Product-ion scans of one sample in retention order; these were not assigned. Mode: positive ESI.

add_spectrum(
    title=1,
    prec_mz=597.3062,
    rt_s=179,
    MZ=[597.3138,580.4832,579.5098,562.5144,562.4751,561.4931,544.4868,455.1423,455.1282,317.2650,59.0627],
    abundance=[100,12,4,19,1,8,3,16,2,3,4]
)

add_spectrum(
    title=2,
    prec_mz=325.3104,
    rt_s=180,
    MZ=[280.1547,206.0873,169.0873,150.0257,149.0268,88.1097,83.0912],
    abundance=[46,20,71,17,100,26,37]
)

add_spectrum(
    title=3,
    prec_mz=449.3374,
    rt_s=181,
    MZ=[449.3317,59.0712,59.0613],
    abundance=[100,8,38]
)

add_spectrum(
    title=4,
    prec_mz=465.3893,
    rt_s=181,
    MZ=[465.3901,448.3476,447.3813,405.2418,301.1360],
    abundance=[100,1,8,1,2]
)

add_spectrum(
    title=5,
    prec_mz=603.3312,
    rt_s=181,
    MZ=[603.3296,545.2861,435.1889,435.1704,323.2775,59.0619],
    abundance=[100,10,6,5,15,4]
)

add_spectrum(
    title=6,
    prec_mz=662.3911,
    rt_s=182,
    MZ=[403.1930,118.1248,88.1097],
    abundance=[53,58,100]
)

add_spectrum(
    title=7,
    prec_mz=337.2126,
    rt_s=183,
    MZ=[337.2118,279.1094,225.1536,59.0624],
    abundance=[79,13,5,100]
)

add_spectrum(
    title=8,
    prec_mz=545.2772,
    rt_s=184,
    MZ=[545.2853,435.1735,379.1075,229.0111,228.9976,183.0528,183.0361,165.0296],
    abundance=[49,100,26,11,20,5,10,5]
)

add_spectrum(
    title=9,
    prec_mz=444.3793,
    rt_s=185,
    MZ=[444.3782,427.3897,427.3650,409.3613,408.3972,395.3286,395.3054,381.3712,377.3392,373.2978,363.3650,363.3192,345.3604,345.2818,203.1264,59.0632],
    abundance=[100,3,4,14,5,1,1,11,1,1,3,1,1,1,2,31]
)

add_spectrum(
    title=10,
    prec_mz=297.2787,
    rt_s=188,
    MZ=[297.2786,280.1612,279.2653,279.2268,206.0897,205.0846,150.0264,149.0230,122.0334,121.0295],
    abundance=[16,38,5,5,20,14,85,100,4,4]
)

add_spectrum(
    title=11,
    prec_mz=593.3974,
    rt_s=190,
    MZ=[576.4672,576.3611,575.4398,558.4708,558.4479,557.3853,540.4528,533.2490,522.4382,475.3253,475.2959,430.3684,419.2368,404.3770,387.3615,363.1748,339.2516,307.1103,280.2363,279.2343,251.0551,251.0445],
    abundance=[100,11,6,44,39,11,38,12,11,13,56,5,49,5,5,84,6,40,12,9,7,5]
)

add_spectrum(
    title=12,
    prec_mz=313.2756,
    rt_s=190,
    MZ=[296.2208,281.2542,281.2383,205.0884,149.0239,91.0540,65.0409],
    abundance=[3,4,12,47,100,68,7]
)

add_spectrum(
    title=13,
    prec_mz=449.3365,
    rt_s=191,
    MZ=[449.3369,389.2527,367.2835,367.2562,315.2309,104.9967,59.0616],
    abundance=[100,24,85,4,3,7,29]
)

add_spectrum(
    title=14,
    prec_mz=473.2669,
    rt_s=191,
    MZ=[473.2614,438.4020,438.3724,420.3964,420.2247,413.2535,220.1877,59.0634],
    abundance=[100,2,4,5,4,3,2,10]
)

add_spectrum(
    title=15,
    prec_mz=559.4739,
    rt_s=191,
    MZ=[559.4694,542.3600,541.4827,523.4371,281.2092,59.0619],
    abundance=[100,5,5,6,3,2]
)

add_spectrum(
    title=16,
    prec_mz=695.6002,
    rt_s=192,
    MZ=[695.6008,635.4768,635.4464,635.4156,580.5336,351.3068,350.3059,59.0623],
    abundance=[52,5,8,5,38,100,3,4]
)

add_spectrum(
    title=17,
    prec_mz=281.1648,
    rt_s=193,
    MZ=[239.1561,207.0943,206.0888,205.0862,151.0273,150.0272,149.0229,123.0345,122.0280,57.0725],
    abundance=[5,24,10,4,100,67,46,4,4,6]
)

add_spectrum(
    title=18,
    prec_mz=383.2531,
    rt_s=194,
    MZ=[383.2523,323.2254],
    abundance=[54,100]
)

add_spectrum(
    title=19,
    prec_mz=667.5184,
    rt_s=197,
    MZ=[667.5178,607.5538,607.4964,607.4695,607.4269,607.3694,547.2924,383.2531,323.2235,323.1961,309.2086,301.1419],
    abundance=[100,5,67,3,4,3,3,18,67,3,24,13]
)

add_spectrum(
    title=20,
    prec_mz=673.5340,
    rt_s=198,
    MZ=[631.5030,615.4294,613.5043,613.4730,613.4279,613.3915,613.2675,400.2316,399.2524,395.2957,394.3001,394.2903,389.2589,367.2935,329.2402,328.1936],
    abundance=[7,19,64,5,9,5,7,6,6,4,9,6,20,4,100,5]
)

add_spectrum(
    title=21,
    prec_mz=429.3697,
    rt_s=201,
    MZ=[429.3646,383.3260,380.3253,309.2205,165.0927,59.0639],
    abundance=[100,9,9,8,9,59]
)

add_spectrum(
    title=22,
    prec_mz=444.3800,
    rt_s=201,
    MZ=[444.3783,427.3839,427.2701,395.3230,391.3788,384.2979,384.2556,377.3515,324.2242,323.2437,323.2247,139.1073,59.0640],
    abundance=[100,9,7,7,9,5,11,5,19,2,6,3,23]
)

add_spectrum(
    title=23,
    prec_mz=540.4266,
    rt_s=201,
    MZ=[540.4200,523.4545,523.4174,523.3904,505.4495,505.4003,505.3860,487.3809,469.4117,271.1194,253.1049,251.2013,235.0988,191.1074,189.0876,165.0910],
    abundance=[100,13,41,53,17,12,8,16,20,21,22,12,3,29,5,17]
)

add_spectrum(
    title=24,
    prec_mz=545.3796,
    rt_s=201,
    MZ=[545.3846,527.4988,133.1000,119.0824],
    abundance=[100,2,2,2]
)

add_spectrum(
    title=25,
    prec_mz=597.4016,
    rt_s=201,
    MZ=[597.4088,580.3983,580.3702,562.4847,561.4849,526.4568,319.2239,281.2517,219.1736],
    abundance=[100,3,9,10,3,2,4,2,73]
)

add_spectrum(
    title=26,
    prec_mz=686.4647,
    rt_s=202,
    MZ=[686.4663,408.3156,391.2819,279.1594,261.1468,205.0843,167.0357,149.0225],
    abundance=[21,6,100,35,4,9,6,29]
)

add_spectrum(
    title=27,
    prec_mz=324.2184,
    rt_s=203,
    MZ=[324.2155,282.1839,279.1618,279.1475,279.1089,205.0914,149.0230,95.0873],
    abundance=[100,8,23,16,19,16,44,2]
)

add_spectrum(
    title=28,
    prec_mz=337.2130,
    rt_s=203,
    MZ=[337.2129,279.0995,59.0629],
    abundance=[54,8,100]
)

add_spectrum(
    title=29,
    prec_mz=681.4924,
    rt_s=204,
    MZ=[681.4949,672.9756,672.9557,664.4431,177.1139,133.0822],
    abundance=[100,15,2,18,4,3]
)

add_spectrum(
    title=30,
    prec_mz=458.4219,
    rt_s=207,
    MZ=[441.3096,423.3721,409.3293,405.3732,399.2485,398.2908,315.1729,88.1121,71.0863],
    abundance=[13,95,100,25,12,49,44,83,21]
)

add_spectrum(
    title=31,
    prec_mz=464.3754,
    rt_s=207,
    MZ=[464.3687,223.0556,74.0978],
    abundance=[100,6,28]
)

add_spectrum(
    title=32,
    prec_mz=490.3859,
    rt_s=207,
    MZ=[490.3918,473.3505,473.2799,455.3328,391.3087,313.2767,100.1109,83.0861,59.0611],
    abundance=[100,27,3,83,5,41,28,3,4]
)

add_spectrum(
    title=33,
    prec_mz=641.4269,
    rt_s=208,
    MZ=[641.4179,624.3745,581.3164,458.3877,363.3001,363.2691,363.2364,361.2369,301.1502,219.1743,203.1525,59.0626],
    abundance=[93,12,4,5,12,9,16,36,11,100,4,5]
)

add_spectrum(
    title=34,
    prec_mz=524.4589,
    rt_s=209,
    MZ=[507.4286,507.2971,506.3883,506.3657,489.4250,471.4172,357.3332,283.1780,184.0736,104.1080],
    abundance=[100,6,6,17,23,19,5,4,37,4]
)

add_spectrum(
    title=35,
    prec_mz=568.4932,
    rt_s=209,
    MZ=[551.4908,551.4612,551.4392,551.3644,533.5006,533.4595,515.4656,515.4310,505.4438,497.4555,497.4258,487.4454,451.3983,415.3640,327.1855,279.2304,279.2224,265.2108,245.2290,133.0806,97.0994],
    abundance=[15,60,19,4,6,100,4,8,8,6,19,22,6,7,6,6,5,4,5,4,4]
)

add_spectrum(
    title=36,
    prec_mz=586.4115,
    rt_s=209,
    MZ=[586.4086,569.4044,569.3755,545.3589,505.3725,411.2936,313.2691,297.2366,289.2592,135.0753,129.0500,119.0902,119.0817,59.0648],
    abundance=[100,39,88,6,3,8,7,13,9,4,4,9,5,5]
)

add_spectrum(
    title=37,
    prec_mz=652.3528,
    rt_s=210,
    MZ=[652.3504,635.2644,261.1057,88.1147],
    abundance=[100,12,6,17]
)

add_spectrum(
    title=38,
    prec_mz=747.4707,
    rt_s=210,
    MZ=[747.4816,747.4687,730.4699,730.4272,730.3545,729.5214,674.4257,674.3836,656.3577,618.3156,600.3085,562.2802,562.2519,506.1924,456.2149,382.1433,294.1172,276.0987,163.1127],
    abundance=[6,23,16,13,6,5,8,66,4,100,29,7,42,44,6,3,20,22,5]
)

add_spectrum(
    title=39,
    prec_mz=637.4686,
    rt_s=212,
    MZ=[637.4664,635.4429,628.9586,620.5085,619.4929,619.3937,601.4191,581.2862,581.2404,577.4150,525.1979,525.1708,502.8070,449.1432,393.1000,353.1951,341.3354,265.1605,177.1081,133.0852,89.0602,59.0642],
    abundance=[100,1,15,2,1,1,5,1,13,1,1,2,2,1,1,1,1,1,1,3,1,1]
)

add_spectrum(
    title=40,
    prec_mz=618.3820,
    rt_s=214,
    MZ=[618.3781,609.9213,601.3801,600.4424,559.1633,441.3281,340.3365,88.1118,59.0618],
    abundance=[100,2,10,2,7,16,1,7,3]
)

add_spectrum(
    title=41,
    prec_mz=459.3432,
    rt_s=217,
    MZ=[459.3447,442.3423,442.3222,441.3964,441.3508,424.3857,424.2478,403.1948,399.3339,310.3638,301.1422,294.9468,181.1712,89.1159,88.1090,69.0503,59.0780,59.0635,57.0734],
    abundance=[100,2,1,1,1,1,1,1,1,1,17,1,1,1,2,1,1,5,1]
)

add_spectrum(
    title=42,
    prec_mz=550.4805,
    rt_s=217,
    MZ=[541.9026,541.3978,533.4577,533.2734,533.2481,515.4508,515.4172,497.4341,490.2556,318.1189,317.0986,293.2448,279.2345,177.1161,133.0831],
    abundance=[47,10,100,4,6,28,5,10,40,8,7,3,6,4,8]
)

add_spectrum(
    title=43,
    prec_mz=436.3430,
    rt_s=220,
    MZ=[436.3464,419.4034,419.3772,419.3311,418.3681,401.3189,395.3007,391.3120,391.2812,377.1447,377.1146,279.1620,261.1539,195.1189,167.0339,149.0220,133.0887,113.1350],
    abundance=[100,2,35,4,9,2,1,2,37,4,14,4,4,3,12,41,2,4]
)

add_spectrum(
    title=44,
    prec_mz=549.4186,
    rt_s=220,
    MZ=[549.4129,547.3245,540.9028,532.4313,532.3844,532.2733,489.2530,385.3627,353.2258,341.3459,317.1012,265.1612,253.2894,251.2047,243.1523,221.1337,177.1143,155.0917,133.0845,89.0628],
    abundance=[100,4,35,7,2,4,11,1,1,2,3,3,1,1,1,4,3,1,4,3]
)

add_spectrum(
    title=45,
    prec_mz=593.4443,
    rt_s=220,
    MZ=[593.4393,584.9418,584.9180,576.4626,576.3340,558.4731,558.4416,533.3484,522.4331,295.2197,280.2315,279.2400,279.2230,279.1654,277.2060,179.1452,177.1122,133.0871],
    abundance=[100,5,3,5,3,6,9,5,5,3,3,3,1,7,1,2,8,3]
)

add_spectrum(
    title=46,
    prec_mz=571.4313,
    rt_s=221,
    MZ=[571.4340,562.9133,518.4768,413.2702,177.1134,89.0642,59.0655],
    abundance=[100,17,9,31,4,3,3]
)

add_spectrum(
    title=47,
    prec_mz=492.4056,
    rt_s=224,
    MZ=[492.4102,475.3101,475.3008,391.2735,301.1443,102.1286,60.0841],
    abundance=[97,5,8,11,5,100,3]
)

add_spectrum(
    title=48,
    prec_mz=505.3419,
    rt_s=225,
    MZ=[505.3469,503.3252,496.8806,496.8527,488.2594,403.3763,362.2137,338.2116,309.1776,221.1472,197.2299,133.0838,89.0579,85.1058,71.0854,59.0646],
    abundance=[46,10,100,10,10,12,9,6,8,16,4,22,14,6,5,13]
)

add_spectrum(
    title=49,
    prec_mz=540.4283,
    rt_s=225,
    MZ=[523.4605,523.3964,523.3539,522.4067,505.4379,505.4238,505.3871,482.2851,389.2891,389.2673,253.1067,239.2038,207.0937,191.1036,165.0868,151.0770],
    abundance=[14,100,14,21,31,7,7,7,14,9,37,17,7,41,15,6]
)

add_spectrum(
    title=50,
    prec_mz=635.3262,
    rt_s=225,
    MZ=[635.3231,600.4881,579.3004,579.2756,579.2497,523.2111,523.1913,467.1543,361.1071,305.0383,279.1224,219.1734,215.1426,205.1585,163.1099,59.0592],
    abundance=[100,3,3,2,12,15,22,7,3,2,1,4,2,1,2,1]
)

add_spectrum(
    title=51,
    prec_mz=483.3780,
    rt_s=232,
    MZ=[483.3733,474.8602,466.4262,466.3428,465.4261,465.3988,459.2722,448.3886,447.4098,433.3570,430.3695,402.3358,351.2079,348.7144,340.2127,309.1919,221.1330,177.1110,133.0868,89.0612,88.1149,59.0628],
    abundance=[100,31,4,6,2,6,2,3,8,2,1,1,1,3,6,3,4,4,5,4,2,7]
)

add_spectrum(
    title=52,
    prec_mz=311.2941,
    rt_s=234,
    MZ=[311.2970,294.1778,261.2638,239.2397,221.1207,150.0248,123.1189,95.0833,85.1007,83.0886,81.0772,67.0559,57.0712],
    abundance=[100,2,7,14,2,5,5,5,8,3,3,3,1]
)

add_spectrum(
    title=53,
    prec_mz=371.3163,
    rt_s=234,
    MZ=[371.3122,354.3713,354.3402,354.3163,259.1871,248.9861,241.1764,147.0699,129.0562,111.0476,111.0435,101.0627,88.1156,81.0670,71.0871,59.0620],
    abundance=[100,7,52,3,63,8,31,17,61,18,4,14,5,5,4,19]
)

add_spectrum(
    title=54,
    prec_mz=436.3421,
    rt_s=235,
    MZ=[436.3452,419.3832,419.3254,391.2820,377.1277,261.1520,261.0524,167.0319,149.0219,113.1370],
    abundance=[100,7,3,34,11,8,6,12,34,3]
)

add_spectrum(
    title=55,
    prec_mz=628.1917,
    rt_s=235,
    MZ=[628.1912,611.1812,593.1528,445.1205,429.0876,371.0995,355.0708,341.0196,297.0852,281.0532,266.9976,241.0732,223.0618,207.0295],
    abundance=[84,6,9,26,10,100,68,18,4,14,20,4,19,5]
)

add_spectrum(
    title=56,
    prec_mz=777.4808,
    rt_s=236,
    MZ=[777.4857,759.5881,759.5375,759.5006,742.4688,704.4014,686.3690,648.3270,630.3395,524.2916,524.2657,219.1752,217.1562,184.0699,179.1073],
    abundance=[100,10,10,16,10,15,5,45,5,13,40,89,6,4,15]
)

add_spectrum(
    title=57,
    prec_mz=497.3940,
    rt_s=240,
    MZ=[497.3971,480.4154,462.3776,453.2514,439.3126,437.3018,437.1439,415.2939,415.2744,415.2620,377.1256,284.1292,184.0742,59.0619],
    abundance=[100,1,20,7,6,1,3,5,4,13,7,7,6,14]
)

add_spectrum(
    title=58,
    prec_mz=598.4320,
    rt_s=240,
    MZ=[598.4354,581.5270,581.5005,581.4095,581.3869,563.5031,563.3813,545.4930,545.3893,545.3599,527.4827,513.4440,509.4604,499.3739,447.3882,405.3777,318.1949],
    abundance=[100,13,21,13,4,23,4,25,6,3,3,3,3,7,3,77,4]
)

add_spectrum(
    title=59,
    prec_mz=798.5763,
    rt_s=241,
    MZ=[798.5654,780.5563,408.3133,391.2828,279.1606,184.0735,167.0334,149.0222],
    abundance=[62,51,4,100,7,8,5,15]
)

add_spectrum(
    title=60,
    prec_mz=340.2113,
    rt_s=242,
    MZ=[340.2130,323.3301,323.3060,323.2853,323.2210,299.1589,239.1314,162.0425,162.0335,128.0526,123.1157,102.0905,57.0706],
    abundance=[100,1,1,3,2,1,1,3,2,14,2,1,1]
)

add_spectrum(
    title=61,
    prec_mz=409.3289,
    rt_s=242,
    MZ=[409.3304,392.2869,280.1626,262.1531,168.0349,167.0330,150.0263,149.0223],
    abundance=[37,100,10,4,5,10,34,73]
)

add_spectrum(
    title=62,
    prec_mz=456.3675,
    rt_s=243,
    MZ=[456.3693,439.3714,439.3404,421.3899,421.3654,415.2695,414.2741,407.3659,407.3496,396.2939,385.3835,379.3462,361.3319,361.3059,351.3289,333.3266,333.3086,317.3118,315.3031,203.1828,125.1361,71.0821],
    abundance=[51,6,65,17,11,100,12,5,21,7,4,7,4,15,41,10,11,7,8,4,6,4]
)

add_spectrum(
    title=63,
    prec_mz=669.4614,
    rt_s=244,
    MZ=[669.4522,609.4236,596.3953,596.3699,596.3464,567.4161,540.3362,413.2671,391.3644,279.0937,219.1735,203.1440,59.0628],
    abundance=[52,13,13,15,9,3,7,5,7,26,100,4,8]
)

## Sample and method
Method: positive mode QTOF
Run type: pooled QC
Title: Metabolomics Workbench ST000680 - GNPS - Functional genomics study on Non Alcoholic fatty liver disease (NAFLD) - part III
Accession: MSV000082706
